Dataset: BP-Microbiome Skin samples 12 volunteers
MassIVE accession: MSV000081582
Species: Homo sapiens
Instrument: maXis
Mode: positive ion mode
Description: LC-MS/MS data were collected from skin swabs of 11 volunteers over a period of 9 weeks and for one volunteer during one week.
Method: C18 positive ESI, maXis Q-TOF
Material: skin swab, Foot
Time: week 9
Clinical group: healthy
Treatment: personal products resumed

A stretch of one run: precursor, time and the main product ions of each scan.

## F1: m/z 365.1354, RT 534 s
│ mz │ abundance [%] │
│ 90.9728 │ 33 │
│ 158.9626 │ 41 │
│ 184.8857 │ 32 │
│ 226.9581 │ 35 │
│ 228.8938 │ 26 │
│ 241.1161 │ 36 │
│ 243.0492 │ 26 │
│ 249.1615 │ 36 │
│ 254.8734 │ 36 │
│ 269.8705 │ 42 │
│ 295.0862 │ 29 │
│ 298.8716 │ 36 │
│ 298.9060 │ 45 │
│ 365.1344 │ 100 │

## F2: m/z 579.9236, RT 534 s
│ mz │ abundance [%] │
│ 115.1109 │ 100 │
│ 117.0931 │ 46 │
│ 157.1194 │ 39 │
│ 173.1537 │ 90 │
│ 177.1510 │ 36 │
│ 199.1437 │ 33 │
│ 214.1538 │ 60 │
│ 249.2054 │ 43 │
│ 270.2168 │ 35 │
│ 298.7307 │ 38 │
│ 425.7392 │ 34 │
│ 568.9512 │ 36 │
│ 569.4486 │ 43 │
│ 577.9252 │ 40 │

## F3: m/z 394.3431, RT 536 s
│ mz │ abundance [%] │
│ 82.9446 │ 17 │
│ 120.9950 │ 16 │
│ 149.0260 │ 20 │
│ 150.0251 │ 16 │
│ 155.1819 │ 13 │
│ 189.0389 │ 19 │
│ 191.9554 │ 13 │
│ 199.0064 │ 14 │
│ 201.9590 │ 13 │
│ 226.9504 │ 20 │
│ 322.2697 │ 14 │
│ 326.8142 │ 13 │
│ 377.3194 │ 14 │
│ 394.3459 │ 100 │

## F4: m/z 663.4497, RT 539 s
│ mz │ abundance [%] │
│ 226.9610 │ 29 │
│ 229.1585 │ 29 │
│ 320.8576 │ 31 │
│ 327.0744 │ 39 │
│ 328.0728 │ 32 │
│ 383.1507 │ 32 │
│ 439.2044 │ 50 │
│ 446.7257 │ 28 │
│ 466.3137 │ 33 │
│ 495.2665 │ 55 │
│ 551.3299 │ 100 │
│ 592.4844 │ 78 │
│ 629.7590 │ 35 │
│ 663.4457 │ 92 │

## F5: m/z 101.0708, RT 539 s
│ mz │ abundance [%] │
│ 90.2556 │ 17 │
│ 101.0708 │ 100 │

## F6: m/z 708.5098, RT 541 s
│ mz │ abundance [%] │
│ 117.0953 │ 39 │
│ 197.2211 │ 39 │
│ 253.1751 │ 38 │
│ 321.7165 │ 41 │
│ 327.0799 │ 49 │
│ 383.1360 │ 52 │
│ 439.1975 │ 63 │
│ 495.2624 │ 100 │
│ 496.2578 │ 40 │
│ 551.3222 │ 41 │
│ 607.3818 │ 47 │
│ 608.3895 │ 83 │
│ 663.4579 │ 89 │
│ 708.5010 │ 68 │

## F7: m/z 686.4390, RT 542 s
│ mz │ abundance [%] │
│ 140.0692 │ 9 │
│ 166.1255 │ 9 │
│ 218.9175 │ 8 │
│ 239.1506 │ 8 │
│ 245.8338 │ 8 │
│ 273.2577 │ 8 │
│ 311.3083 │ 9 │
│ 371.2315 │ 9 │
│ 471.2461 │ 8 │
│ 631.5461 │ 9 │
│ 661.1603 │ 9 │
│ 671.8711 │ 12 │
│ 683.4732 │ 8 │
│ 686.4358 │ 100 │

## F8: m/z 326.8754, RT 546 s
│ mz │ abundance [%] │
│ 90.9766 │ 100 │
│ 115.0755 │ 44 │
│ 145.0702 │ 31 │
│ 158.9653 │ 52 │
│ 162.9052 │ 30 │
│ 181.1179 │ 33 │
│ 194.8580 │ 29 │
│ 216.9192 │ 43 │
│ 238.1065 │ 26 │
│ 238.8832 │ 34 │
│ 258.8206 │ 34 │
│ 258.8846 │ 31 │
│ 295.8480 │ 49 │
│ 304.8604 │ 28 │

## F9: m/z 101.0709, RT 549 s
│ mz │ abundance [%] │
│ 101.0721 │ 100 │

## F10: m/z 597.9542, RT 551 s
│ mz │ abundance [%] │
│ 115.1094 │ 100 │
│ 117.0921 │ 61 │
│ 125.0964 │ 61 │
│ 173.1554 │ 72 │
│ 185.1371 │ 63 │
│ 211.2391 │ 55 │
│ 217.0805 │ 56 │
│ 313.3183 │ 51 │
│ 347.2860 │ 55 │
│ 360.0448 │ 51 │
│ 387.2733 │ 54 │
│ 404.3418 │ 85 │
│ 413.3656 │ 57 │
│ 454.8552 │ 56 │

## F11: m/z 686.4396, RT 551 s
│ mz │ abundance [%] │
│ 87.0440 │ 27 │
│ 117.0932 │ 30 │
│ 145.1206 │ 24 │
│ 173.1235 │ 25 │
│ 201.1237 │ 39 │
│ 231.1552 │ 23 │
│ 244.8409 │ 25 │
│ 256.9565 │ 23 │
│ 265.1887 │ 26 │
│ 278.1928 │ 30 │
│ 368.8109 │ 25 │
│ 412.7555 │ 24 │
│ 496.3205 │ 25 │
│ 686.4460 │ 100 │

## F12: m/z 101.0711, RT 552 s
│ mz │ abundance [%] │
│ 101.0710 │ 100 │

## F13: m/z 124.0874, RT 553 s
│ mz │ abundance [%] │
│ 123.0945 │ 21 │
│ 123.9628 │ 20 │
│ 124.0381 │ 26 │
│ 124.0871 │ 100 │
│ 124.1060 │ 14 │

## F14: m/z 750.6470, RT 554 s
│ mz │ abundance [%] │
│ 129.1057 │ 36 │
│ 164.9084 │ 37 │
│ 216.1413 │ 39 │
│ 239.0894 │ 37 │
│ 255.2324 │ 95 │
│ 269.2474 │ 79 │
│ 283.2623 │ 100 │
│ 309.2393 │ 38 │
│ 400.2868 │ 36 │
│ 406.9403 │ 41 │
│ 552.0407 │ 41 │
│ 725.7579 │ 40 │
│ 742.5467 │ 40 │
│ 750.6536 │ 98 │

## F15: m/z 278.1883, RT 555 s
│ mz │ abundance [%] │
│ 80.0251 │ 19 │
│ 82.9500 │ 23 │
│ 105.0652 │ 23 │
│ 149.0223 │ 21 │
│ 167.0853 │ 23 │
│ 179.0772 │ 14 │
│ 190.0824 │ 37 │
│ 205.0968 │ 42 │
│ 217.0979 │ 16 │
│ 221.1854 │ 17 │
│ 242.8447 │ 36 │
│ 244.8781 │ 18 │
│ 261.8922 │ 27 │
│ 278.1859 │ 100 │

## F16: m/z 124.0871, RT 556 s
│ mz │ abundance [%] │
│ 123.0592 │ 8 │
│ 123.0900 │ 12 │
│ 123.9672 │ 12 │
│ 124.0372 │ 12 │
│ 124.0876 │ 100 │

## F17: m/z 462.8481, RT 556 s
│ mz │ abundance [%] │
│ 132.9901 │ 26 │
│ 158.9638 │ 100 │
│ 172.1179 │ 42 │
│ 183.2119 │ 30 │
│ 185.8898 │ 22 │
│ 226.9547 │ 23 │
│ 267.0923 │ 32 │
│ 271.2636 │ 28 │
│ 280.8983 │ 27 │
│ 283.1450 │ 26 │
│ 296.8681 │ 31 │
│ 327.8679 │ 23 │
│ 360.7391 │ 26 │
│ 425.3416 │ 43 │

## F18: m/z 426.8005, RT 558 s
│ mz │ abundance [%] │
│ 90.9783 │ 100 │
│ 128.1520 │ 87 │
│ 158.1253 │ 68 │
│ 184.8891 │ 100 │
│ 226.0787 │ 78 │
│ 242.8449 │ 65 │
│ 311.2562 │ 65 │
│ 347.0712 │ 67 │
│ 379.8258 │ 57 │
│ 390.8219 │ 70 │
│ 407.2491 │ 73 │
│ 424.3543 │ 86 │
│ 425.2106 │ 75 │
│ 425.2926 │ 68 │

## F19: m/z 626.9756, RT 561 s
│ mz │ abundance [%] │
│ 115.0800 │ 58 │
│ 123.0417 │ 61 │
│ 143.0424 │ 58 │
│ 160.9501 │ 60 │
│ 212.9125 │ 65 │
│ 231.1972 │ 59 │
│ 241.1751 │ 59 │
│ 243.1797 │ 59 │
│ 286.2008 │ 60 │
│ 295.1959 │ 61 │
│ 369.1702 │ 59 │
│ 376.0079 │ 66 │
│ 608.5656 │ 100 │
│ 623.8030 │ 72 │

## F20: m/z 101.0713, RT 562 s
│ mz │ abundance [%] │
│ 100.1105 │ 17 │
│ 101.0704 │ 100 │

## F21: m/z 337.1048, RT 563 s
│ mz │ abundance [%] │
│ 80.9489 │ 25 │
│ 146.0825 │ 23 │
│ 151.0983 │ 19 │
│ 170.0715 │ 24 │
│ 268.8462 │ 22 │
│ 276.9971 │ 34 │
│ 284.1259 │ 23 │
│ 290.9077 │ 11 │
│ 294.0559 │ 19 │
│ 294.1548 │ 8 │
│ 319.2859 │ 20 │
│ 321.3423 │ 26 │
│ 322.1268 │ 23 │
│ 337.1066 │ 100 │

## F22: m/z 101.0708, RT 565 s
│ mz │ abundance [%] │
│ 101.0705 │ 100 │
│ 101.2855 │ 11 │

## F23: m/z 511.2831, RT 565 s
│ mz │ abundance [%] │
│ 75.0992 │ 30 │
│ 114.0925 │ 28 │
│ 120.9906 │ 29 │
│ 133.0851 │ 35 │
│ 142.9378 │ 100 │
│ 158.9663 │ 28 │
│ 177.1116 │ 52 │
│ 216.9240 │ 29 │
│ 228.1187 │ 25 │
│ 275.1244 │ 26 │
│ 295.8004 │ 27 │
│ 342.8804 │ 46 │
│ 400.7402 │ 28 │
│ 495.3554 │ 26 │

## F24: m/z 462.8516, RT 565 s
│ mz │ abundance [%] │
│ 80.9490 │ 34 │
│ 90.9782 │ 100 │
│ 133.0199 │ 38 │
│ 177.1141 │ 27 │
│ 191.1493 │ 37 │
│ 226.9571 │ 66 │
│ 268.9636 │ 37 │
│ 296.9641 │ 28 │
│ 322.8980 │ 28 │
│ 350.2299 │ 35 │
│ 388.1305 │ 29 │
│ 389.1259 │ 29 │
│ 443.1829 │ 34 │
│ 449.3771 │ 37 │

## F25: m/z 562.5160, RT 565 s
│ mz │ abundance [%] │
│ 216.9340 │ 100 │
│ 226.9512 │ 90 │
│ 233.2211 │ 66 │
│ 279.2482 │ 66 │
│ 281.2649 │ 76 │
│ 281.2882 │ 76 │
│ 285.8072 │ 61 │
│ 300.8098 │ 69 │
│ 306.2750 │ 60 │
│ 310.3134 │ 70 │
│ 324.2855 │ 71 │
│ 459.3220 │ 61 │
│ 559.3635 │ 69 │
│ 560.5345 │ 70 │

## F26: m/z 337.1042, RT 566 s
│ mz │ abundance [%] │
│ 82.9445 │ 10 │
│ 121.1065 │ 17 │
│ 125.9716 │ 10 │
│ 134.9965 │ 16 │
│ 151.0979 │ 14 │
│ 191.9305 │ 10 │
│ 200.9460 │ 14 │
│ 202.8554 │ 10 │
│ 275.8864 │ 19 │
│ 295.0964 │ 8 │
│ 319.2811 │ 12 │
│ 335.1867 │ 12 │
│ 335.3247 │ 15 │
│ 337.1014 │ 100 │

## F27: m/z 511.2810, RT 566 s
│ mz │ abundance [%] │
│ 101.0635 │ 41 │
│ 142.9372 │ 100 │
│ 142.9709 │ 35 │
│ 144.9410 │ 71 │
│ 160.9488 │ 29 │
│ 172.1152 │ 28 │
│ 198.9642 │ 26 │
│ 216.9238 │ 38 │
│ 228.9570 │ 28 │
│ 245.8495 │ 35 │
│ 283.1736 │ 44 │
│ 306.8387 │ 31 │
│ 342.8728 │ 27 │
│ 469.3280 │ 29 │

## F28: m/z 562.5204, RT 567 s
│ mz │ abundance [%] │
│ 86.9105 │ 47 │
│ 117.0888 │ 48 │
│ 172.9822 │ 41 │
│ 208.8994 │ 40 │
│ 226.9537 │ 52 │
│ 227.2067 │ 41 │
│ 255.2316 │ 43 │
│ 263.2561 │ 41 │
│ 265.9465 │ 35 │
│ 295.6875 │ 43 │
│ 527.4763 │ 40 │
│ 556.3925 │ 37 │
│ 559.5220 │ 100 │
│ 562.5144 │ 40 │

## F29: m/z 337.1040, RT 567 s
│ mz │ abundance [%] │
│ 80.1105 │ 28 │
│ 89.0623 │ 20 │
│ 200.9517 │ 20 │
│ 258.3221 │ 3 │
│ 296.1561 │ 15 │
│ 301.8553 │ 12 │
│ 303.1900 │ 28 │
│ 319.2824 │ 26 │
│ 321.3068 │ 21 │
│ 334.0121 │ 17 │
│ 335.1829 │ 24 │
│ 337.1039 │ 100 │

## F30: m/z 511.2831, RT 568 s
│ mz │ abundance [%] │
│ 90.9761 │ 18 │
│ 96.9182 │ 16 │
│ 142.9386 │ 100 │
│ 144.9362 │ 16 │
│ 145.0224 │ 16 │
│ 147.1150 │ 18 │
│ 153.0915 │ 21 │
│ 296.8845 │ 16 │
│ 325.8302 │ 16 │
│ 343.0313 │ 16 │
│ 374.8866 │ 16 │
│ 378.8252 │ 16 │
│ 429.3813 │ 18 │
│ 465.7949 │ 18 │

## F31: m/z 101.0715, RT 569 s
│ mz │ abundance [%] │
│ 100.9856 │ 11 │
│ 101.0711 │ 100 │
│ 101.1975 │ 10 │
│ 101.5317 │ 4 │

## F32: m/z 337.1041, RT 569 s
│ mz │ abundance [%] │
│ 167.9215 │ 23 │
│ 168.0349 │ 27 │
│ 208.9139 │ 26 │
│ 210.9878 │ 22 │
│ 224.9681 │ 15 │
│ 226.9493 │ 24 │
│ 238.8927 │ 30 │
│ 294.0321 │ 32 │
│ 309.9004 │ 39 │
│ 318.0157 │ 20 │
│ 319.2879 │ 34 │
│ 337.1076 │ 100 │

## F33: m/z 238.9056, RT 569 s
│ mz │ abundance [%] │
│ 90.9800 │ 100 │
│ 109.1012 │ 28 │
│ 133.0910 │ 24 │

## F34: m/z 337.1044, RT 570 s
│ mz │ abundance [%] │
│ 80.9490 │ 28 │
│ 132.9856 │ 31 │
│ 144.1166 │ 31 │
│ 150.1006 │ 26 │
│ 182.9178 │ 26 │
│ 200.9490 │ 31 │
│ 254.0999 │ 21 │
│ 271.0445 │ 21 │
│ 274.0737 │ 17 │
│ 277.1065 │ 17 │
│ 298.8135 │ 3 │
│ 327.9113 │ 17 │
│ 337.1069 │ 100 │

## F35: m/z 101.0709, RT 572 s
│ mz │ abundance [%] │
│ 98.0113 │ 39 │
│ 101.0721 │ 100 │

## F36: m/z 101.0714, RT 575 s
│ mz │ abundance [%] │
│ 98.5097 │ 24 │
│ 101.0716 │ 100 │

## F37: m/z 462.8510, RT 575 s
│ mz │ abundance [%] │
│ 90.9765 │ 40 │
│ 129.9855 │ 49 │
│ 140.0644 │ 35 │
│ 158.9610 │ 33 │
│ 190.9044 │ 37 │
│ 226.9518 │ 100 │
│ 251.0632 │ 37 │
│ 252.8682 │ 34 │
│ 270.9818 │ 41 │
│ 294.9424 │ 34 │
│ 324.8544 │ 35 │
│ 325.1411 │ 32 │
│ 326.8963 │ 45 │
│ 416.8846 │ 34 │

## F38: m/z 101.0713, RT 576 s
│ mz │ abundance [%] │
│ 100.5126 │ 24 │
│ 101.0713 │ 100 │
│ 101.0974 │ 11 │

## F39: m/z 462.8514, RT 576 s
│ mz │ abundance [%] │
│ 90.9759 │ 33 │
│ 98.9858 │ 34 │
│ 99.1144 │ 36 │
│ 117.0888 │ 36 │
│ 158.9638 │ 31 │
│ 175.0170 │ 30 │
│ 226.9495 │ 100 │
│ 298.0988 │ 32 │
│ 300.8302 │ 30 │
│ 305.1555 │ 33 │
│ 307.0858 │ 28 │
│ 325.2022 │ 30 │
│ 347.7859 │ 30 │
│ 447.3773 │ 32 │

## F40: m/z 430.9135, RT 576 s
│ mz │ abundance [%] │
│ 80.9525 │ 52 │
│ 158.9812 │ 56 │
│ 184.8854 │ 51 │
│ 209.0832 │ 65 │
│ 226.9530 │ 100 │
│ 228.9569 │ 34 │
│ 273.1493 │ 46 │
│ 276.1406 │ 35 │
│ 294.9392 │ 35 │
│ 295.9404 │ 40 │
│ 313.9516 │ 35 │
│ 387.8051 │ 46 │
│ 428.2983 │ 49 │
│ 429.3151 │ 46 │

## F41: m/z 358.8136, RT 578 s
│ mz │ abundance [%] │
│ 105.0306 │ 35 │
│ 114.0946 │ 35 │
│ 163.0756 │ 29 │
│ 164.0797 │ 38 │
│ 184.8856 │ 100 │
│ 190.9010 │ 63 │
│ 199.0008 │ 32 │
│ 219.0766 │ 41 │
│ 240.8446 │ 23 │
│ 243.0090 │ 10 │
│ 290.9383 │ 37 │
│ 310.8318 │ 29 │
│ 325.2169 │ 34 │
│ 341.1892 │ 29 │

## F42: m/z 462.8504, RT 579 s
│ mz │ abundance [%] │
│ 90.9766 │ 100 │
│ 127.1479 │ 48 │
│ 158.9643 │ 68 │
│ 183.2108 │ 49 │
│ 188.0398 │ 57 │
│ 222.9064 │ 42 │
│ 227.9536 │ 49 │
│ 275.8667 │ 47 │
│ 294.9446 │ 62 │
│ 326.8838 │ 42 │
│ 348.7915 │ 48 │
│ 393.2107 │ 50 │
│ 415.3603 │ 42 │
│ 418.1768 │ 40 │

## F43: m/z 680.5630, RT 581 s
│ mz │ abundance [%] │
│ 115.9001 │ 32 │
│ 149.1132 │ 35 │
│ 244.1660 │ 34 │
│ 283.2603 │ 38 │
│ 289.9656 │ 37 │
│ 302.8210 │ 46 │
│ 354.2626 │ 39 │
│ 365.1419 │ 31 │
│ 375.0864 │ 31 │
│ 521.0899 │ 37 │
│ 524.0892 │ 34 │
│ 657.4597 │ 38 │
│ 678.5242 │ 37 │
│ 680.5698 │ 100 │

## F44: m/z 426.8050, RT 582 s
│ mz │ abundance [%] │
│ 90.9762 │ 82 │
│ 120.9929 │ 45 │
│ 136.0126 │ 49 │
│ 166.9210 │ 29 │
│ 184.8913 │ 42 │
│ 188.9050 │ 34 │
│ 190.9032 │ 58 │
│ 208.9111 │ 100 │
│ 210.9590 │ 41 │
│ 218.9179 │ 34 │
│ 221.8779 │ 38 │
│ 242.8449 │ 33 │
│ 378.8269 │ 48 │
│ 425.2797 │ 30 │

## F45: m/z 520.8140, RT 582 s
│ mz │ abundance [%] │
│ 142.8665 │ 35 │
│ 158.9664 │ 55 │
│ 184.8905 │ 34 │
│ 190.9063 │ 40 │
│ 216.9229 │ 57 │
│ 226.9518 │ 100 │
│ 250.2486 │ 45 │
│ 294.9328 │ 40 │
│ 306.8912 │ 40 │
│ 308.8522 │ 45 │
│ 350.9075 │ 44 │
│ 371.0784 │ 33 │
│ 382.3250 │ 35 │
│ 413.3536 │ 33 │

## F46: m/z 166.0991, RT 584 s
│ mz │ abundance [%] │
│ 124.0358 │ 31 │
│ 124.0867 │ 47 │
│ 125.9181 │ 27 │
│ 149.9301 │ 39 │
│ 166.0999 │ 100 │

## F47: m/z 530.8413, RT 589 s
│ mz │ abundance [%] │
│ 87.9776 │ 38 │
│ 90.9768 │ 42 │
│ 158.0204 │ 37 │
│ 158.9641 │ 43 │
│ 159.9680 │ 37 │
│ 184.8911 │ 37 │
│ 226.9501 │ 100 │
│ 320.0218 │ 42 │
│ 362.9249 │ 38 │
│ 367.9563 │ 39 │
│ 374.9214 │ 36 │
│ 416.7880 │ 34 │
│ 488.1129 │ 41 │
│ 488.2842 │ 50 │

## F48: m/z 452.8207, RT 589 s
│ mz │ abundance [%] │
│ 113.1327 │ 41 │
│ 149.0237 │ 58 │
│ 175.9547 │ 53 │
│ 179.0002 │ 38 │
│ 184.8911 │ 59 │
│ 204.9818 │ 63 │
│ 216.9205 │ 100 │
│ 226.9479 │ 43 │
│ 226.9673 │ 55 │
│ 302.8302 │ 47 │
│ 317.9094 │ 43 │
│ 365.1133 │ 64 │
│ 433.3616 │ 50 │
│ 447.8615 │ 55 │

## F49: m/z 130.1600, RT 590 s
│ mz │ abundance [%] │
│ 111.0241 │ 15 │
│ 130.1594 │ 100 │

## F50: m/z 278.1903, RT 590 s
│ mz │ abundance [%] │
│ 90.9768 │ 86 │
│ 149.0251 │ 100 │
│ 191.0835 │ 84 │
│ 191.1632 │ 52 │
│ 192.0906 │ 77 │
│ 202.8699 │ 49 │
│ 212.0171 │ 59 │
│ 216.9254 │ 80 │
│ 217.0953 │ 73 │
│ 233.1302 │ 51 │
│ 244.8441 │ 39 │
│ 251.9150 │ 54 │
│ 259.1634 │ 66 │
│ 261.8907 │ 55 │

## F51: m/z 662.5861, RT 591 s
│ mz │ abundance [%] │
│ 117.0912 │ 34 │
│ 184.8804 │ 44 │
│ 226.9502 │ 35 │
│ 252.8857 │ 33 │
│ 255.2329 │ 100 │
│ 269.2443 │ 48 │
│ 283.2672 │ 58 │
│ 342.7814 │ 36 │
│ 459.3011 │ 32 │
│ 461.8395 │ 34 │
│ 548.3713 │ 36 │
│ 554.3555 │ 43 │
│ 647.9284 │ 37 │
│ 660.4800 │ 35 │

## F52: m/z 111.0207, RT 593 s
│ mz │ abundance [%] │
│ 98.0035 │ 100 │

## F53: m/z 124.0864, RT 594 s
│ mz │ abundance [%] │
│ 105.9516 │ 7 │
│ 124.0870 │ 100 │

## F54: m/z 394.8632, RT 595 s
│ mz │ abundance [%] │
│ 90.9778 │ 100 │
│ 120.9863 │ 32 │
│ 149.0431 │ 38 │
│ 158.9667 │ 93 │
│ 184.8966 │ 61 │
│ 202.1824 │ 44 │
│ 226.9473 │ 50 │
│ 227.9478 │ 31 │
│ 264.0990 │ 38 │
│ 284.8135 │ 29 │
│ 333.1228 │ 35 │
│ 340.3528 │ 25 │
│ 346.7938 │ 30 │
│ 378.3269 │ 28 │

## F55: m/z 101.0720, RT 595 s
│ mz │ abundance [%] │
│ 100.1106 │ 12 │
│ 100.5088 │ 10 │
│ 101.0017 │ 12 │
│ 101.0714 │ 100 │

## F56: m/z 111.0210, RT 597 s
│ mz │ abundance [%] │
│ 98.9583 │ 100 │

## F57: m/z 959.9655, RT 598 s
│ mz │ abundance [%] │
│ 220.9370 │ 20 │
│ 226.9490 │ 26 │
│ 272.9161 │ 21 │
│ 274.9428 │ 20 │
│ 288.9183 │ 21 │
│ 289.9149 │ 21 │
│ 299.1912 │ 18 │
│ 412.3271 │ 21 │
│ 418.8801 │ 18 │
│ 468.8155 │ 20 │
│ 761.8018 │ 20 │
│ 792.7368 │ 20 │
│ 955.9865 │ 20 │
│ 959.9586 │ 100 │

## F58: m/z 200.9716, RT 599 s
│ mz │ abundance [%] │
│ 77.9632 │ 26 │
│ 84.9388 │ 54 │
│ 116.9712 │ 43 │
│ 130.9438 │ 27 │
│ 135.9683 │ 22 │
│ 139.9845 │ 22 │
│ 143.9613 │ 23 │
│ 155.9755 │ 50 │
│ 176.9684 │ 21 │
│ 179.0052 │ 22 │
│ 179.9822 │ 22 │
│ 182.9616 │ 28 │
│ 184.9854 │ 24 │
│ 200.9719 │ 100 │

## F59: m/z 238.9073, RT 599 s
│ mz │ abundance [%] │
│ 129.0942 │ 65 │
│ 139.9845 │ 50 │
│ 142.0193 │ 47 │
│ 148.9555 │ 44 │
│ 174.8907 │ 47 │
│ 181.0484 │ 50 │
│ 201.8656 │ 56 │
│ 202.8922 │ 56 │
│ 203.8958 │ 47 │
│ 216.9543 │ 49 │
│ 220.9142 │ 100 │
│ 221.8983 │ 54 │
│ 228.9509 │ 41 │
│ 234.9819 │ 56 │

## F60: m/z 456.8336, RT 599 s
│ mz │ abundance [%] │
│ 219.2118 │ 46 │
│ 232.9416 │ 81 │
│ 235.8664 │ 42 │
│ 242.8570 │ 42 │
│ 250.9437 │ 39 │
│ 305.1138 │ 47 │
│ 308.9104 │ 61 │
│ 349.2109 │ 46 │
│ 356.2297 │ 40 │
│ 378.8070 │ 41 │
│ 399.7932 │ 100 │
│ 404.8771 │ 40 │
│ 410.8631 │ 50 │
│ 439.8554 │ 42 │

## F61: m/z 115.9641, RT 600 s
│ mz │ abundance [%] │
│ 92.5419 │ 33 │
│ 97.1413 │ 41 │
│ 103.5061 │ 44 │
│ 105.5186 │ 100 │
│ 105.5752 │ 23 │
│ 113.9629 │ 56 │
│ 115.9622 │ 31 │

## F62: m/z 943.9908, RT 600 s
│ mz │ abundance [%] │
│ 82.9536 │ 16 │
│ 147.1173 │ 12 │
│ 238.9109 │ 14 │
│ 316.9102 │ 14 │
│ 379.8137 │ 11 │
│ 527.6223 │ 11 │
│ 569.7842 │ 12 │
│ 574.7299 │ 12 │
│ 743.5807 │ 12 │
│ 797.6642 │ 15 │
│ 848.5137 │ 13 │
│ 866.4893 │ 14 │
│ 891.4660 │ 14 │
│ 943.9863 │ 100 │
